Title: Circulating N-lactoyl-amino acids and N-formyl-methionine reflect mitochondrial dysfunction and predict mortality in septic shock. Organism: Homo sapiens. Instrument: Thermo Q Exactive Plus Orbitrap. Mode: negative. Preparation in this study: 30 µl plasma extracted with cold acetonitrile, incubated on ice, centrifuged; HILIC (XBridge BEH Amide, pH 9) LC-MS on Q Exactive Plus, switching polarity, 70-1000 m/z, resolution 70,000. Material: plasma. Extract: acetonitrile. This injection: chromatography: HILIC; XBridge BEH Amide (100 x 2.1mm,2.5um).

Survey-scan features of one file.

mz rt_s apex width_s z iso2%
249.022 294 3.6e6 6 1 9
271.004 294 3.1e6 7 1 8
147.049 294 1.5e6 13 1 -
105.019 295 2.5e6 7 - -
146.046 297 2.4e7 13 - -
130.051 297 5.1e6 5 1 -
103.040 297 1.4e6 35 - -
293.069 298 2.8e6 5 1 -
117.019 300 1.6e6 6 - -
105.019 301 4.1e7 8 1 1
160.062 301 5.8e6 6 1 -
142.051 301 3.3e6 6 - -
261.029 301 2.5e6 7 1 -
340.125 301 1.5e6 6 1 -
114.056 302 3.5e7 6 1 -
141.017 302 1.0e7 47 1 1
163.025 302 9.9e6 13 1 1
180.034 302 7.8e6 8 1 -
360.097 302 4.2e6 7 1 4
103.004 302 3.8e6 15 1 -
314.119 302 3.6e6 7 1 -
285.083 302 3.3e6 9 1 -
187.072 302 3.2e6 6 1 -
79.957 302 2.1e6 5 - -
291.103 302 1.6e6 8 - -
366.118 302 1.5e6 7 - -
90.019 302 1.4e6 3 - -
196.059 302 1.3e6 5 - -
124.007 303 1.1e8 7 1 4
175.072 303 1.5e7 5 1 2
294.120 303 9.7e6 6 1 -
105.038 303 9.5e6 3 - -
123.048 303 8.9e6 3 - -
308.099 303 7.3e6 7 1 1
287.052 303 7.0e6 6 1 -
131.035 303 5.9e6 3 1 -
132.067 303 5.7e6 5 - -
304.071 303 5.0e6 7 1 5
300.140 303 4.7e6 6 - -
111.020 303 3.0e6 6 - -
